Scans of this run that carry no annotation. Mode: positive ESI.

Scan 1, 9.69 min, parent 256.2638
S (over 25%) at m/z 256.262.
M (5 to 25%) at m/z 238.254, 109.103.
W (up to 5%) at m/z 239.152, 215.138, 209.190, 207.179, 197.923, 189.976, 130.091, 98.975.

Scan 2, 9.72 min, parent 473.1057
S (over 25%) at m/z 473.099, 471.102.
M (5 to 25%) at m/z 471.359, 471.325, 286.035, 173.117, 172.113, 116.053.
W (up to 5%) at m/z 471.168, 457.436, 439.335, 438.047, 409.336, 399.673, 389.949, 389.128, 354.425, 288.032, 268.025, 254.170, 250.187, 216.993, 128.141, 118.050, 114.091, 111.113, 105.065, 95.079.

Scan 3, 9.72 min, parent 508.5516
S (over 25%) at m/z 506.366, 505.343, 492.151, 473.304, 471.099, 460.074, 439.164, 413.329, 413.284, 340.359, 317.119, 306.892, 288.918, 288.167, 285.290, 284.288, 256.260, 238.896, 226.948, 158.952.

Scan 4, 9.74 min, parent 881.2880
S (over 25%) at m/z 473.100, 472.104, 471.102.
M (5 to 25%) at m/z 475.097, 474.105, 172.115.
W (up to 5%) at m/z 805.905, 636.207, 476.104, 473.803, 471.187, 470.018, 469.938, 381.179, 288.031, 286.030, 226.947, 217.102, 198.097, 189.004, 173.117, 172.158, 128.144.

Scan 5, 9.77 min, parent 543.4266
S (over 25%) at m/z 543.422.
M (5 to 25%) at m/z 541.138, 540.355, 529.992, 510.850, 495.049, 483.799, 471.818, 413.168, 359.096, 338.845, 336.933, 325.052, 286.151, 281.093, 230.923, 212.070.
W (up to 5%) at m/z 502.492.

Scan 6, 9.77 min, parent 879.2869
S (over 25%) at m/z 473.102, 472.105, 471.103.
M (5 to 25%) at m/z 475.092, 474.101, 472.873, 458.110, 288.041, 226.955, 172.114, 154.087.
W (up to 5%) at m/z 861.488, 726.851, 655.713, 522.554, 476.099, 383.293, 381.308, 334.816, 272.829, 270.019, 268.025, 255.266, 219.107, 173.111, 151.891, 128.142, 116.049.

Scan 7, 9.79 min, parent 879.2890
S (over 25%) at m/z 473.100, 471.104.
M (5 to 25%) at m/z 864.780, 789.727, 765.231, 735.508, 543.242, 523.599, 522.613, 476.107, 475.090, 474.107, 473.198, 472.104, 469.331, 469.275, 430.907, 406.977, 391.311, 376.242, 286.032, 268.018, 236.124, 226.947, 208.083, 182.126, 172.117, 128.146.

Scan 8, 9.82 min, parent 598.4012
S (over 25%) at m/z 598.399.
M (5 to 25%) at m/z 596.894, 596.428, 595.937, 558.105, 556.784, 534.377, 513.761, 502.508, 482.771, 447.358, 430.920, 424.923, 397.283, 363.955, 363.177, 344.161, 338.190, 326.917, 303.157, 255.009, 231.050, 226.949, 141.063.

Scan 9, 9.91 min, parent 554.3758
S (over 25%) at m/z 554.370.
W (up to 5%) at m/z 552.384, 551.893, 551.630, 551.535, 551.388, 551.304, 544.894, 544.379, 543.886, 543.872, 543.780, 518.353, 518.303, 508.549, 485.351, 484.876, 353.097, 328.015, 297.009, 280.909, 276.149, 226.957, 193.167, 188.094, 185.111, 126.966, 119.090.

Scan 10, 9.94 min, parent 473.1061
S (over 25%) at m/z 473.103, 471.103.
M (5 to 25%) at m/z 471.361, 471.324, 470.810, 470.750, 455.425, 435.203, 406.953, 361.328, 329.169, 326.877, 294.941, 288.045, 210.109, 209.095, 205.927, 200.954, 174.109, 173.117, 172.114, 116.052, 115.983.
W (up to 5%) at m/z 471.186, 286.032, 226.952.

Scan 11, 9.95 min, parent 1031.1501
S (over 25%) at m/z 523.599, 522.595, 226.942.
M (5 to 25%) at m/z 1028.603, 987.351, 696.415, 685.428, 670.591, 666.397, 647.188, 600.414, 563.075, 537.306, 536.628, 530.514, 524.607, 523.668, 523.509, 520.394, 485.253, 430.933, 423.159, 420.882, 376.164, 365.129, 352.798, 254.075, 200.948.

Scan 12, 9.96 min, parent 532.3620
S (over 25%) at m/z 532.362.
M (5 to 25%) at m/z 530.528, 530.322, 530.261, 529.865, 529.401, 521.362, 493.243, 490.370, 468.886, 433.295, 368.250, 276.232, 276.146, 267.122, 237.057, 227.196, 226.951, 182.892, 166.097.
W (up to 5%) at m/z 529.364.

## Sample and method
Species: Cyanobacteria
Instrument: maXis
Preparation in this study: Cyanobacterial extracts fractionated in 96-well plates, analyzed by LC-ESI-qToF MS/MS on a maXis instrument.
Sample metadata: method: LC-ESI-qToF MS/MS, maXis
Title: Cyanobacteria
